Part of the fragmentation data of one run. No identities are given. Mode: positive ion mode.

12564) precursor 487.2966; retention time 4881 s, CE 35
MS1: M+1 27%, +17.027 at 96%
m/e,Relative intensity
431.163,100
375.164,36

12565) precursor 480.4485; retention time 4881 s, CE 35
m/e,Relative intensity
463.339,31
462.212,100
448.505,15
444.868,12
438.254,18
426.860,14
423.408,28
422.483,41
421.444,17
420.305,20
418.066,14
416.864,14
393.083,20
382.434,19
352.338,11
289.079,11
265.193,20
187.011,12

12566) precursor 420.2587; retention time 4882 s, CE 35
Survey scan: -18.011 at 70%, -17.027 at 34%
m/e,Relative intensity
403.156,21
402.436,100
384.465,36
374.172,24
371.334,12
369.327,13
362.119,24
360.184,16
356.682,16
290.060,9
276.072,10
229.245,10
183.825,11
173.043,12
170.092,10
169.020,9
150.822,9
123.007,21

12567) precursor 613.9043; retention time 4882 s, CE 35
m/e,Relative intensity
596.982,19
596.024,27
595.221,100
567.357,18
555.117,23
553.236,77
539.235,34
526.922,40
483.399,31
421.312,17
353.210,27
351.003,32
325.054,20
323.169,17
281.071,25
253.117,18
251.247,20
220.954,24

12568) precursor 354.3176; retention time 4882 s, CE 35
m/e,Relative intensity
336.266,100
331.065,35
313.220,79
295.161,7

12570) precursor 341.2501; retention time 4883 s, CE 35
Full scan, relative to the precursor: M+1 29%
m/e,Relative intensity
323.232,100
305.269,3
247.286,5
134.973,4
121.076,4

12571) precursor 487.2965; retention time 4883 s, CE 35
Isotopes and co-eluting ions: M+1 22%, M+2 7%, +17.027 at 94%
m/e,Relative intensity
431.154,100
375.166,35

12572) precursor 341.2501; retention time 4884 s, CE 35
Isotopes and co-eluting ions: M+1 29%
m/e,Relative intensity
325.174,100
307.180,5

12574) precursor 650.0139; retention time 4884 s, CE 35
m/e,Relative intensity
635.173,31
631.418,47
613.546,27
610.992,27
593.686,27
575.402,26
562.442,31
533.395,29
493.286,25
478.557,26
465.039,45
462.446,26
457.148,100
431.357,32
399.394,26
292.362,26
265.159,23
198.223,26

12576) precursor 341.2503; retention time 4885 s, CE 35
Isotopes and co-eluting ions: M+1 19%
m/e,Relative intensity
323.255,100
135.003,4
121.044,3

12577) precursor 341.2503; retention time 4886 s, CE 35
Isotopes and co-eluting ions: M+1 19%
m/e,Relative intensity
325.243,100
324.250,5
307.193,6

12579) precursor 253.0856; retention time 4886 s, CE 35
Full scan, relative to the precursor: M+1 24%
m/e,Relative intensity
238.111,15
235.231,40
225.124,18
217.104,28
211.030,16
210.267,9
209.125,4
196.942,17
195.054,6
193.238,5
185.050,4
179.028,8
161.077,5
154.944,7
153.123,4
150.965,100
129.038,13
123.123,5

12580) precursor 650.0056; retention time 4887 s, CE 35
m/e,Relative intensity
632.478,97
631.341,100
604.485,38
593.404,18
591.956,15
590.394,21
588.282,22
536.156,15
519.254,59
503.565,26
491.155,16
461.280,16
442.175,24
417.230,16
399.296,20
361.306,20
267.026,15
243.029,25

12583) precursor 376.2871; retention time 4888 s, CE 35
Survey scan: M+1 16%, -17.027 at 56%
m/e,Relative intensity
367.432,27
359.251,83
357.230,10
348.366,31
344.935,8
341.265,41
336.149,9
331.165,9
330.270,14
327.214,32
320.243,100
319.120,35
313.166,25
299.095,23
264.211,11
238.782,12
159.898,9
136.884,9

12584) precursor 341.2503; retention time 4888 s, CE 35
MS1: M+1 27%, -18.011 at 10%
m/e,Relative intensity
325.199,100
307.290,7

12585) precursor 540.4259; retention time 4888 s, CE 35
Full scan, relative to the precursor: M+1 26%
m/e,Relative intensity
522.385,3
340.307,100
283.282,10

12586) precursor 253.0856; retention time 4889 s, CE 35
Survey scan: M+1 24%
m/e,Relative intensity
238.162,18
235.145,47
225.172,18
217.098,25
211.247,4
207.200,5
197.061,9
195.217,6
193.051,5
184.102,3
179.142,7
151.057,100
147.120,4
137.125,4
128.980,15
123.031,5
108.896,4

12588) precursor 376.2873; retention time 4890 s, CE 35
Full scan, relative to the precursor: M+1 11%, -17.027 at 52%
m/e,Relative intensity
359.093,17
358.254,72
345.169,6
340.663,8
320.174,100
319.217,15
309.039,8
276.174,9
272.956,7
255.156,9
238.294,9
237.236,4
227.136,8
188.969,4
170.965,5
156.802,5
149.071,11
123.127,5

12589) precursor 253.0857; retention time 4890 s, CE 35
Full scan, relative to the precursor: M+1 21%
m/e,Relative intensity
238.022,15
235.156,31
225.214,12
217.268,7
206.197,5
199.251,6
196.977,13
194.988,5
177.105,4
174.893,4
158.983,4
151.960,5
151.045,100
141.124,3
128.982,10
122.989,7
109.007,6
94.865,4

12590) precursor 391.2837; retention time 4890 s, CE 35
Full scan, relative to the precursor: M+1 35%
m/e,Relative intensity
375.157,40
374.303,58
371.331,8
364.422,8
357.102,10
342.899,16
342.203,8
307.261,7
279.985,11
279.102,10
240.901,6
175.033,8
167.040,26
165.116,8
149.953,30
148.905,100
131.056,7
123.063,7

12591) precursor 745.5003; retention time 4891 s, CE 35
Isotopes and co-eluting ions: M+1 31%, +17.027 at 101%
m/e,Relative intensity
729.866,13
727.294,100
709.365,28
687.391,14
671.026,21
627.370,12
611.778,28
573.664,12
545.170,22
541.599,19
539.471,22
501.148,12
439.461,15
396.234,18
371.226,19
369.240,13
345.225,16
248.993,15

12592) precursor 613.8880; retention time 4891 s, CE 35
m/e,Relative intensity
596.351,62
595.224,100
580.554,32
566.860,23
555.434,36
527.105,24
499.003,24
477.469,24
455.472,34
441.210,51
425.303,59
381.124,52
365.329,23
361.380,42
345.853,26
321.126,25
265.209,45
222.889,28

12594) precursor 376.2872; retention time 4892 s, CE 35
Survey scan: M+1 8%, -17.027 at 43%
m/e,Relative intensity
367.877,13
359.151,48
358.400,62
341.204,26
320.267,100
319.358,37
314.752,8
305.258,5
301.148,4
276.047,5
264.063,23
259.866,5
237.108,12
221.819,7
158.972,6
124.973,6
123.158,4
109.032,13

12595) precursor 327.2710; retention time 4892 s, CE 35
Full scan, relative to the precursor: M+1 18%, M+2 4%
m/e,Relative intensity
311.304,100
301.322,6
297.196,8
287.942,6
283.007,9
269.162,5
255.076,14
252.893,47
250.876,28
239.042,3
237.274,3
186.916,3
183.120,8
181.133,5
177.017,8
174.875,11
137.034,8
97.135,4

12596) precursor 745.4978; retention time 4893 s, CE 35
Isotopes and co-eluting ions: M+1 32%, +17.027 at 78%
m/e,Relative intensity
730.280,42
727.510,100
710.730,26
709.286,27
699.340,28
692.067,26
685.548,62
655.733,29
646.971,61
627.366,38
573.782,28
557.153,52
487.267,27
452.349,24
431.283,28
430.460,32
353.038,36
333.362,31

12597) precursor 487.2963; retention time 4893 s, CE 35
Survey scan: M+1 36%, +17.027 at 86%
m/e,Relative intensity
471.472,4
469.983,3
452.667,7
432.195,100
431.078,24
376.189,32
375.214,10

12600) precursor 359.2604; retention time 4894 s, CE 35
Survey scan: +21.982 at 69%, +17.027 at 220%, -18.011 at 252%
m/e,Relative intensity
342.254,8
341.246,100
323.214,5
291.296,3
271.111,5
265.310,12
251.272,24
245.081,8
165.095,5

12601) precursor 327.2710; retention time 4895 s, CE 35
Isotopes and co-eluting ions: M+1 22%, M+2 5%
m/e,Relative intensity
320.077,3
312.136,4
311.143,100
292.914,8
287.825,5
255.073,7
252.924,44
250.903,25
237.060,3
213.152,3
197.131,4
187.082,5
182.824,4
181.156,6
174.794,7
137.136,4
131.069,4
113.028,6

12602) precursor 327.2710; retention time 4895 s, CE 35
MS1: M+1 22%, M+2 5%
m/e,Relative intensity
311.037,6
310.178,100
292.296,4
282.109,4
252.155,3
250.159,8
228.168,6
214.127,5
157.158,4

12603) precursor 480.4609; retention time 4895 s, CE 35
m/e,Relative intensity
463.385,46
462.397,100
445.194,20
436.839,9
434.360,28
424.247,8
423.123,20
421.172,15
399.227,15
393.368,35
349.392,8
342.095,11
277.280,8
266.037,11
260.885,10
252.135,10
206.054,9
197.245,8

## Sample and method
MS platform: LTQ-FT (Thermo Fisher Scientific)
This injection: blank or medium control
Title: LC-MS analysis of parsley
